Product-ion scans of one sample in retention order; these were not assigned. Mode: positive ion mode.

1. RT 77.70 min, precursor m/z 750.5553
MAIN PEAKS, > 20 % | 361.2486, 364.3039, 365.2477, 390.3498, 609.6340, 707.6000, 732.5648
OTHER PEAKS, ≤ 20 % | 366.2843, 386.3083, 387.2502, 652.7500, 665.2865, 690.5193, 692.8223, 715.8306, 728.5558, 731.9088, 733.7231

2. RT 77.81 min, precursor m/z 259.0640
MAIN PEAKS, > 20 % | 90.1063, 199.0757, 213.1242, 217.0998, 241.2469, 242.1672
OTHER PEAKS, ≤ 20 % | 129.1559, 156.9244, 159.0961, 161.1974, 171.0831, 175.1579, 193.1994, 203.1216, 212.1574, 216.2050, 230.2710, 231.1560

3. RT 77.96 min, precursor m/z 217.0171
MAIN PEAKS, > 20 % | 155.0899, 157.0836, 173.0714, 199.1080
OTHER PEAKS, ≤ 20 % | 57.0768, 60.0387, 111.1087, 115.0794, 121.1010, 133.1729, 147.1513, 158.0591, 173.9851, 176.0219, 200.2098

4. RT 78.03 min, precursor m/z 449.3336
MAIN PEAKS, > 20 % | 141.0783, 290.1599, 291.1371, 389.1815, 431.2568, 432.2445
OTHER PEAKS, ≤ 20 % | 142.1011, 179.0673, 289.1896, 291.9575, 293.1600, 307.2101, 319.2112, 361.3411, 391.1745, 403.4623, 407.2087, 433.3164

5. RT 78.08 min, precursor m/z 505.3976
MAIN PEAKS, > 20 % | 445.3855, 487.4468
OTHER PEAKS, ≤ 20 % | 153.1250, 235.1006, 249.2233, 373.2623, 378.3645, 391.6786, 393.4754, 405.4265, 433.1416, 444.2405, 447.2091, 448.1867, 459.4067, 470.4565, 478.2976, 488.3418

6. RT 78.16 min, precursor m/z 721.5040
MAIN PEAKS, > 20 % | 184.0280, 580.6941, 606.7061, 661.4819, 702.8197, 703.6157, 704.6053, 721.5143
OTHER PEAKS, ≤ 20 % | 438.4197, 578.7020, 594.3391, 623.5732, 636.2597, 660.4805, 675.7405, 681.0670, 691.0311, 705.7064

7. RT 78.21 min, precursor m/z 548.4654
MAIN PEAKS, > 20 % | 264.3116, 475.3941, 530.5034, 531.4077, 540.1307
OTHER PEAKS, ≤ 20 % | 282.1974, 305.0586, 306.0990, 341.2608, 436.2167, 461.3785, 474.5792, 488.4212, 489.3843, 490.3099, 503.3051, 517.1710, 518.5996

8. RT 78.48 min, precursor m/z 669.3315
MAIN PEAKS, > 20 % | 283.2738, 295.2375, 311.2968, 339.9726, 611.0527, 650.8871, 651.6498, 652.3114
OTHER PEAKS, ≤ 20 % | 277.2779, 312.2621, 482.5015, 549.4694, 567.3503, 571.4930, 584.0714, 602.3721, 608.4944, 609.5564

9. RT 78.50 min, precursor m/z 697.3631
MAIN PEAKS, > 20 % | 311.2979, 323.2470, 339.9814, 577.6243, 599.4948, 679.7045, 680.5380
OTHER PEAKS, ≤ 20 % | 235.0846, 269.2210, 312.2957, 565.6899, 573.5029, 600.5237, 636.6622, 637.4545, 667.3606, 678.2759, 688.3689

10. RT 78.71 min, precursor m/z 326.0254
MAIN PEAKS, > 20 % | 224.9781, 266.0047, 266.9888
OTHER PEAKS, ≤ 20 % | 223.9773

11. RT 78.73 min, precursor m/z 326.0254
MAIN PEAKS, > 20 % | 265.9673, 267.0494, 308.2301
OTHER PEAKS, ≤ 20 % | 155.1528, 165.0936, 197.1098, 209.0645, 236.1005, 238.2281, 251.1687, 252.2230, 270.2361, 284.1589, 289.3190, 290.2542, 307.2625, 309.2269, 317.3830

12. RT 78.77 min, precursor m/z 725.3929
MAIN PEAKS, > 20 % | 351.4004, 364.2307, 365.2532, 627.6032, 681.6237, 706.7618, 707.6492, 708.4791
OTHER PEAKS, ≤ 20 % | 333.4086, 339.8896, 361.2238, 605.5568, 626.5322, 640.1921, 647.2146, 665.7668, 680.7743, 682.5090

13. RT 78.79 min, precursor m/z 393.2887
MAIN PEAKS, > 20 % | 333.1927, 375.2866
OTHER PEAKS, ≤ 20 % | 148.9664, 197.1910, 239.1890, 246.9844, 249.2328, 251.1766, 281.2339, 282.9836, 287.1064, 303.2520, 305.1710, 309.2507, 317.3286, 319.1687, 335.2559, 357.3846

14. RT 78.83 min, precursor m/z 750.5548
MAIN PEAKS, > 20 % | 364.3479, 365.1955, 390.2245, 609.5716, 732.7277
OTHER PEAKS, ≤ 20 % | 361.3163, 366.3074, 385.3130, 386.2899, 387.3239, 652.6986, 690.4238, 691.8335, 705.4602, 707.6246, 715.3351, 731.9929, 733.6951

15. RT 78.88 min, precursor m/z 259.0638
MAIN PEAKS, > 20 % | 153.1422, 157.0058, 175.1040, 199.1828, 213.1270, 217.1292, 241.1262, 242.1656
OTHER PEAKS, ≤ 20 % | 127.8592, 131.1366, 145.0804, 147.1874, 149.0878, 172.9637, 185.0855, 227.1869, 230.2747, 240.0999

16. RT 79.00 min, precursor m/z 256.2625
MAIN PEAKS, > 20 % | 214.0513, 238.1796, 239.0934
OTHER PEAKS, ≤ 20 % | 102.0461, 116.0970, 137.0904, 155.1590, 179.0477, 183.1293, 186.2061, 190.2436, 198.0698, 210.0804, 211.2408, 212.9326, 220.1942, 224.0036, 225.0586

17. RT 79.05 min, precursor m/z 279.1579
MAIN PEAKS, > 20 % | 112.0694, 121.1018, 167.1102, 168.1616, 205.0338, 217.0813, 235.9805, 243.0375, 261.2132, 262.1917
OTHER PEAKS, ≤ 20 % | 95.0024, 118.9995, 127.0604, 155.1820, 165.0920, 191.0457, 233.1608, 251.0532

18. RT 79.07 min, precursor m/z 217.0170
MAIN PEAKS, > 20 % | 155.0365, 157.1263, 173.1385, 199.0723
OTHER PEAKS, ≤ 20 % | 95.1121, 110.9747, 115.0929, 128.0924, 158.0798, 161.1021, 175.1528, 179.1331, 200.1989

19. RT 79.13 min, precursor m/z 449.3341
MAIN PEAKS, > 20 % | 101.9437, 109.1010, 149.0231, 150.0263, 158.9719, 229.1496, 238.0673, 293.2656, 301.2308, 321.2746, 362.7325

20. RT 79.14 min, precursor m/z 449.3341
MAIN PEAKS, > 20 % | 141.1591, 290.2225, 291.1892, 361.2820, 389.2589, 391.2691, 431.3281, 432.3065
OTHER PEAKS, ≤ 20 % | 142.1718, 143.1324, 289.3298, 308.1276, 309.2270, 329.0078, 335.2299, 347.3105, 393.2275, 419.4132

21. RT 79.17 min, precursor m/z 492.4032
MAIN PEAKS, > 20 % | 447.3636
OTHER PEAKS, ≤ 20 % | 270.2945, 289.1679, 432.4314, 433.3236, 446.4831, 474.4109, 475.2841

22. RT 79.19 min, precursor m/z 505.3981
MAIN PEAKS, > 20 % | 445.3141, 487.4271, 488.4635
OTHER PEAKS, ≤ 20 % | 285.1523, 297.2582, 379.3170, 405.2117, 417.3080, 420.0314, 421.2177, 428.3600, 431.3370, 446.0849, 447.2788, 460.2932, 469.3853, 477.9100, 497.3986

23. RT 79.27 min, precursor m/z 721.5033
MAIN PEAKS, > 20 % | 184.0850, 339.2329, 417.3740, 437.3195, 580.7220, 591.3899, 595.3621, 606.3206, 636.2762, 647.5763, 661.4153, 663.4236, 685.6814, 702.6577, 703.5002, 704.4972
OTHER PEAKS, ≤ 20 % | 531.3965, 637.0101

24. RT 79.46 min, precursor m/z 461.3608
MAIN PEAKS, > 20 % | 141.1518, 155.1896, 289.2205, 303.2358, 401.2900, 443.3015, 444.3192
OTHER PEAKS, ≤ 20 % | 99.1222, 255.0823, 269.0868, 307.1747, 321.2360, 329.2368, 400.4585, 403.3185, 405.2557, 417.3953, 419.1129

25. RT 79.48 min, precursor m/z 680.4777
MAIN PEAKS, > 20 % | 595.2881, 620.2328, 624.5503, 662.5190, 663.5335
OTHER PEAKS, ≤ 20 % | 420.4790, 444.4751, 499.4830, 545.3761, 550.1282, 599.3851, 605.5016, 606.4385, 622.5739, 623.8618, 635.8270, 636.7897, 644.5693

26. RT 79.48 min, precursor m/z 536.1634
MAIN PEAKS, > 20 % | 149.0444, 281.0504, 299.0608, 415.0351
OTHER PEAKS, ≤ 20 % | 167.0552, 221.0832, 223.0630, 239.0950, 326.9669, 341.0166, 344.9752, 359.0281, 417.8562, 476.8695, 503.1061

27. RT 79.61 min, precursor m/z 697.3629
MAIN PEAKS, > 20 % | 311.3057, 323.2462, 599.4803, 679.3608, 680.4153
OTHER PEAKS, ≤ 20 % | 305.3056, 312.3380, 339.9908, 425.7555, 451.2569, 469.0760, 483.3488, 506.5070, 577.5984, 591.3411, 636.7437, 637.4114, 639.2787

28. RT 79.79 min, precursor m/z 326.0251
MAIN PEAKS, > 20 % | 224.9781, 266.0048, 266.9888
OTHER PEAKS, ≤ 20 % | 223.9775

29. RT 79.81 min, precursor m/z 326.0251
MAIN PEAKS, > 20 % | 265.9137, 266.9738
OTHER PEAKS, ≤ 20 % | 194.1096, 234.2753, 244.0355, 267.9855, 269.1629, 280.1431, 282.1305, 284.1130, 289.2466, 290.2211, 294.2625, 307.2564, 308.2054, 309.2089

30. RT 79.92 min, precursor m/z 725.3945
MAIN PEAKS, > 20 % | 351.3478, 364.2303, 627.5501, 707.6149, 708.4115
OTHER PEAKS, ≤ 20 % | 333.3494, 340.0294, 361.1935, 365.2654, 605.6188, 626.5227, 640.1272, 665.3843, 666.8445, 680.6425, 681.6152, 682.5232, 706.6365

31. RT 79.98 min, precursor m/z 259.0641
MAIN PEAKS, > 20 % | 156.9454, 163.1965, 171.0233, 182.1177, 185.1485, 197.9782, 199.1235, 213.0259, 215.0280, 217.0040, 230.1612, 240.1277, 241.2018, 242.2050
OTHER PEAKS, ≤ 20 % | 111.0229, 175.0973, 203.0204, 216.1125

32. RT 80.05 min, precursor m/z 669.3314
MAIN PEAKS, > 20 % | 283.2067, 295.2449, 311.2802, 339.7918, 581.4352, 608.7849, 609.5348, 610.3455, 610.9731, 651.3798, 652.3084
OTHER PEAKS, ≤ 20 % | 284.2330, 391.2389, 407.2424, 437.4424, 483.3623, 595.3027, 625.6488

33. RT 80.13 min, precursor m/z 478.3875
MAIN PEAKS, > 20 % | 393.0843, 418.4322, 419.3869, 460.4111, 461.3763, 478.3941
OTHER PEAKS, ≤ 20 % | 122.9017, 195.1772, 207.1212, 269.0580, 305.3460, 333.7344, 394.1073, 433.4149, 434.3899, 442.4620, 459.4543, 462.3909

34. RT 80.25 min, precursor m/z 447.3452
MAIN PEAKS, > 20 % | 141.1003, 289.1308, 307.2424
OTHER PEAKS, ≤ 20 % | 85.0583, 149.0691, 288.1194, 359.1385, 387.2074, 391.3114, 403.3452, 411.3476, 429.4117, 430.3449, 438.8855

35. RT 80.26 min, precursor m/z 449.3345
MAIN PEAKS, > 20 % | 95.0851, 108.0607, 132.9850, 149.0219, 150.0249, 166.0252, 230.8571, 314.7621, 364.3490, 387.9560, 429.8151

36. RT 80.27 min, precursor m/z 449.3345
MAIN PEAKS, > 20 % | 291.2255, 389.3166, 431.3542
OTHER PEAKS, ≤ 20 % | 141.1124, 142.1263, 223.0501, 289.0100, 290.1974, 309.0718, 361.3852, 364.1971, 365.0706, 367.2657, 375.3106, 377.1359, 391.1854, 403.4044, 432.3863

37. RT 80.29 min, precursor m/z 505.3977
MAIN PEAKS, > 20 % | 417.3813, 420.1105, 431.3607, 445.1935, 469.3483, 487.3432, 488.3073
OTHER PEAKS, ≤ 20 % | 210.9778, 428.4979, 444.4082, 446.1978, 447.2553, 447.9042, 449.4204, 462.4050, 463.2563, 478.4490, 497.0110

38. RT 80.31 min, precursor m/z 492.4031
MAIN PEAKS, > 20 % | 447.3025
OTHER PEAKS, ≤ 20 % | 270.1912, 407.3595, 431.4266, 432.4703, 434.2612, 446.1963, 474.3634, 475.2943

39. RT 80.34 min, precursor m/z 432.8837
MAIN PEAKS, > 20 % | 320.8777, 322.8721
OTHER PEAKS, ≤ 20 % | 208.8647, 210.8572, 318.8444, 323.6524, 372.4457, 414.3672, 415.3079

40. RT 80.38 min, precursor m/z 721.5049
MAIN PEAKS, > 20 % | 519.5968, 580.6162, 605.5010, 606.5436, 623.4595, 636.3061, 647.6725, 659.5154, 661.3625, 663.4949, 674.3807, 702.7698, 703.7495, 704.5823
OTHER PEAKS, ≤ 20 % | 184.0845, 465.4427, 533.4783, 639.3475

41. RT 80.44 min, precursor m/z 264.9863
MAIN PEAKS, > 20 % | 247.1892
OTHER PEAKS, ≤ 20 % | 121.1481, 123.0926, 125.1193, 135.1240, 137.0398, 149.0291, 151.1595, 155.0855, 163.1436, 165.2125, 167.0612, 191.1903, 203.8424, 209.1309, 219.1464, 221.0670, 246.2577

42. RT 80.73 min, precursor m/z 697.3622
MAIN PEAKS, > 20 % | 311.3044, 323.3060, 599.5178, 679.7493, 680.4016
OTHER PEAKS, ≤ 20 % | 305.3262, 312.2980, 340.1208, 527.2404, 573.5650, 577.6438, 616.2693, 637.4178, 639.3279, 653.1611, 654.7048, 661.4144, 678.6740

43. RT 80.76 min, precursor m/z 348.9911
MAIN PEAKS, > 20 % | 235.1776, 263.1253, 266.9878, 289.1378, 291.1478, 303.2099, 306.7886, 330.2275, 331.1812, 332.1793
OTHER PEAKS, ≤ 20 % | 151.1694, 168.0341, 195.0598, 210.2216, 243.0416, 273.3097, 313.1824, 319.9870

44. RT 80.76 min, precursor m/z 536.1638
MAIN PEAKS, > 20 % | 149.0444, 281.0503, 299.0608, 415.0350
OTHER PEAKS, ≤ 20 % | 167.0549, 221.0838, 223.0629, 239.0947, 297.0802, 326.9659, 341.0173, 344.9755, 359.0273, 417.8559, 476.8725, 503.1045

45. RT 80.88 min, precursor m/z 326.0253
MAIN PEAKS, > 20 % | 224.9781, 266.0049, 266.9889
OTHER PEAKS, ≤ 20 % | 222.9930, 223.9774, 233.0352

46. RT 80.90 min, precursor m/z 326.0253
MAIN PEAKS, > 20 % | 266.0696, 267.0464, 308.2070
OTHER PEAKS, ≤ 20 % | 125.1140, 151.9547, 193.0707, 237.1658, 238.2060, 241.1086, 259.0217, 262.1488, 268.2122, 279.2606, 280.1245, 284.2368, 289.2892, 298.2698, 309.3087

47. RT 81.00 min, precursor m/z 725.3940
MAIN PEAKS, > 20 % | 351.3960, 365.2989, 605.5804, 627.6049, 707.5175, 708.4509
OTHER PEAKS, ≤ 20 % | 333.2821, 340.0959, 362.3210, 364.2580, 561.6078, 618.8224, 626.6920, 665.3640, 667.3514, 681.6807, 682.6477, 706.8739

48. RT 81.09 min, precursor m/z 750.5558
MAIN PEAKS, > 20 % | 361.2695, 364.3052, 366.3197, 390.2768, 609.6499, 665.2482, 690.6182, 707.6010, 732.6610, 733.5645
OTHER PEAKS, ≤ 20 % | 365.2593, 386.3458, 387.3243, 652.6232, 663.7253, 691.9653, 692.7869, 732.0494

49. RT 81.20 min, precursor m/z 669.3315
MAIN PEAKS, > 20 % | 283.2480, 295.2382, 311.2268, 312.2080, 340.0127, 571.5486, 597.7382, 609.2352, 611.0867, 650.8440, 651.5758, 652.2263
OTHER PEAKS, ≤ 20 % | 313.2899, 481.2663, 531.4667, 584.1822, 587.2623, 595.5074

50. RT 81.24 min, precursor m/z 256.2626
MAIN PEAKS, > 20 % | 238.1769, 239.0813
OTHER PEAKS, ≤ 20 % | 88.1059, 95.0223, 102.1142, 109.0923, 116.1044, 179.1257, 181.0874, 192.1274, 196.1039, 209.0702, 210.0964, 214.1814, 220.2807, 221.1342, 224.0053, 228.2315

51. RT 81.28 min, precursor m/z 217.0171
MAIN PEAKS, > 20 % | 155.0386, 157.1191, 173.1400, 175.0486, 199.0199
OTHER PEAKS, ≤ 20 % | 59.0398, 109.0856, 129.0345, 132.9872, 143.1290, 174.1941, 176.1720, 181.9149, 189.0943, 200.1055

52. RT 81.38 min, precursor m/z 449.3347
MAIN PEAKS, > 20 % | 95.0854, 111.1171, 123.0407, 149.0226, 150.0261, 155.0210, 262.1330, 285.0200, 438.1075

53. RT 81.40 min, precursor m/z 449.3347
MAIN PEAKS, > 20 % | 290.1600, 389.2293, 431.2897, 432.2113
OTHER PEAKS, ≤ 20 % | 141.0288, 142.0959, 291.1373, 307.1646, 309.2072, 337.2851, 347.3842, 361.2962, 364.1708, 367.2409, 375.3355, 391.3309, 408.2145, 433.1545

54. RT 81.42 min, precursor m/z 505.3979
MAIN PEAKS, > 20 % | 445.2626, 487.4714, 496.7720
OTHER PEAKS, ≤ 20 % | 209.2531, 343.2552, 387.2995, 392.3010, 393.3190, 417.3438, 420.6515, 431.3438, 443.3038, 444.1946, 447.4922, 459.3823, 460.6818, 469.5540, 488.3885

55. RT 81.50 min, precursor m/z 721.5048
MAIN PEAKS, > 20 % | 703.5994, 721.5056
OTHER PEAKS, ≤ 20 % | 255.2059, 511.5767, 533.2657, 591.3925, 606.5763, 614.9294, 623.5411, 636.4099, 647.5375, 661.0236, 661.7362, 663.3843, 676.6384, 679.4778, 685.5825, 704.5299

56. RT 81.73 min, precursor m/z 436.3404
MAIN PEAKS, > 20 % | 321.8348, 322.9715, 323.9950, 324.8091, 376.1963, 391.2496, 418.3538, 419.2387, 436.3372
OTHER PEAKS, ≤ 20 % | 179.9436, 261.1042, 271.9670, 325.8929, 348.3176, 353.9892, 374.2457, 392.2142, 394.2698

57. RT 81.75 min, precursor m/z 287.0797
MAIN PEAKS, > 20 % | 176.9801, 269.1704
OTHER PEAKS, ≤ 20 % | 104.9878, 123.0530, 155.0099, 169.1744, 185.1950, 186.9496, 205.0502, 225.0342, 227.1763, 229.2040, 231.0927, 241.2061, 253.3049, 267.9461, 270.1633, 287.0755

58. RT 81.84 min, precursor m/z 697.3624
MAIN PEAKS, > 20 % | 311.2046, 323.3246, 599.5110, 637.2111, 679.8130, 680.4978
OTHER PEAKS, ≤ 20 % | 305.3810, 312.2381, 339.9520, 455.3986, 459.0891, 577.5051, 609.2828, 612.3099, 638.6136, 639.2327, 663.5812, 678.6107

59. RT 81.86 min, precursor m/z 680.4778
MAIN PEAKS, > 20 % | 624.3298, 662.4595, 663.5800
OTHER PEAKS, ≤ 20 % | 309.2726, 382.2772, 420.3789, 424.3194, 480.1467, 509.3019, 531.0242, 545.0630, 561.4873, 592.4910, 594.7855, 606.4861, 608.6124, 620.2965, 671.3302

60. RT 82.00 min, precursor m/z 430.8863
MAIN PEAKS, > 20 % | 318.9086, 320.8744
OTHER PEAKS, ≤ 20 % | 208.8770, 210.8659, 311.2068, 413.3101

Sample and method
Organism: Mus musculus
Acquired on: LTQ Orbitrap Velos
Study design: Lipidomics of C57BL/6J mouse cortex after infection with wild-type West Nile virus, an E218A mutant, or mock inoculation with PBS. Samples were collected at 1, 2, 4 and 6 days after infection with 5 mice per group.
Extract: MPLEx chloroform/methanol, lipid phase
Strain: C57BL/6J
Time: 1 days
Treatment: wild-type West Nile virus
Material: brain cortex
Method: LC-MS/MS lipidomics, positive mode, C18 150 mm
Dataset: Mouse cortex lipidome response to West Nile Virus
